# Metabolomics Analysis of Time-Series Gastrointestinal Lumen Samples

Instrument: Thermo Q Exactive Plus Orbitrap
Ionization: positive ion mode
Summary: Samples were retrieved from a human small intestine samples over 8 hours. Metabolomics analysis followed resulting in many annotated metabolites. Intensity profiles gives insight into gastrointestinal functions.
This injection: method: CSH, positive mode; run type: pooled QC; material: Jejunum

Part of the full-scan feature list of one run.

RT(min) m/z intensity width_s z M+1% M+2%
3.31 538.426 1.7e5 2 - - -
3.31 121.029 1.7e5 4 - - -
3.32 739.609 1.1e6 2 1 41 -
3.32 685.539 1.0e6 1 1 45 -
3.32 489.315 1.0e6 2 - - -
3.32 721.562 1.0e6 2 1 45 -
3.32 397.273 6.3e5 2 - - -
3.32 457.187 2.8e5 2 - - -
3.32 576.420 2.6e5 2 - - -
3.32 295.301 2.5e5 2 - - -
3.32 693.439 2.5e5 2 1 25 -
3.32 525.175 2.0e5 4 - - -
3.32 258.099 1.7e5 15 - - -
3.32 415.213 1.5e5 4 - - -
3.33 359.317 1.0e6 2 1 24 -
3.33 376.344 6.5e5 2 - - -
3.33 746.599 5.0e5 2 - - -
3.33 534.373 5.0e5 2 1 34 -
3.33 341.307 3.2e5 2 1 35 -
3.33 298.312 2.6e5 2 - - -
3.33 241.175 2.3e5 11 - - -
3.33 590.436 1.9e5 2 - - -
3.33 139.124 7.3e5 6 - - -
3.33 472.438 2.1e5 5 1 20 -
3.33 151.097 2.0e5 10 - - -
3.33 283.276 1.9e5 11 - - -
3.33 635.500 1.6e5 2 - - -
3.34 343.333 3.4e5 6 1 14 -
3.34 341.318 2.6e5 10 - - -
3.34 581.405 2.0e5 2 - - -
3.34 214.068 1.6e5 13 - - -
3.35 596.418 3.1e5 3 - - -
3.35 436.379 1.6e5 4 - - -
3.35 178.123 1.5e5 7 - - -
3.36 216.924 4.1e5 11 - - -
3.36 214.071 2.9e5 14 - - -
3.36 218.921 2.0e5 10 - - -
3.36 459.417 7.1e5 2 1 28 -
3.36 797.575 2.2e5 2 1 79 -
3.36 565.374 1.8e5 2 - - -
3.36 501.464 1.6e5 2 - - -
3.37 336.328 9.8e5 3 1 26 -
3.37 628.198 4.7e5 2 1 54 41
3.37 381.386 4.1e5 2 1 25 -
3.37 256.228 2.5e5 2 - - -
3.37 358.309 2.3e5 2 - - -
3.37 1006.723 1.7e5 3 1 50 -
3.39 577.451 1.6e5 3 - - -
3.39 259.149 7.3e5 164 - - -
3.39 407.315 2.7e5 3 - - -
3.39 310.312 2.5e5 3 - - -
3.39 278.895 1.6e5 10 - - -
3.43 198.178 2.5e5 7 - - -
3.44 350.307 2.7e5 2 - - -
3.45 701.622 4.8e5 2 1 35 -
3.45 142.004 3.5e5 5 - - -
3.45 779.564 2.7e5 2 1 51 -
3.45 746.681 2.5e5 2 1 41 -
3.45 926.527 1.9e5 5 - - -
3.45 540.892 1.7e5 8 - - -
3.46 659.484 1.9e5 1 - - -
3.46 501.465 1.6e5 2 - - -
3.47 459.417 7.0e5 2 1 28 -
3.47 214.146 6.3e5 2 - - -
3.47 256.228 4.3e5 2 - - -
3.47 556.460 3.6e5 3 1 39 -
3.47 409.331 3.1e5 2 - - -
3.47 925.524 2.5e5 9 - - -
3.47 272.224 1.8e5 2 - - -
3.48 533.384 8.9e5 3 1 35 -
3.48 214.113 1.7e5 4 - - -
3.48 214.064 1.6e5 3 - - -
3.49 528.428 9.0e5 4 1 31 -
3.49 295.264 3.2e5 2 - - -
3.49 196.181 1.6e5 4 - - -
3.49 139.124 8.2e5 22 - - -
3.49 214.034 6.9e5 18 - - -
3.49 312.291 3.7e5 2 - - -
3.49 615.457 1.6e5 2 - - -
3.50 449.339 1.1e6 4 1 26 -
3.50 214.102 1.1e6 19 - - -
3.50 191.071 3.2e5 3 - - -
3.50 123.102 2.4e5 3 - - -
3.50 685.217 2.4e5 2 - - -
3.51 121.029 1.3e6 3 - - -
3.51 481.256 1.0e6 3 1 15 -
3.51 214.148 7.8e5 14 - - -
3.51 458.349 7.0e5 2 - - -
3.51 819.521 7.0e5 2 1 28 -
3.51 261.150 6.0e5 2 - - -
3.51 125.108 3.9e5 40 - - -
3.51 549.243 3.3e5 3 - - -
3.51 123.099 2.9e5 3 - - -
3.51 200.883 2.7e5 2 - - -
3.52 454.294 4.3e5 3 1 20 -
3.52 209.082 4.1e5 3 - - -
3.52 637.371 3.4e5 3 1 56 -
3.52 486.381 2.2e5 3 - - -
3.53 779.563 3.9e5 3 - - -
3.53 142.004 3.8e5 12 - - -
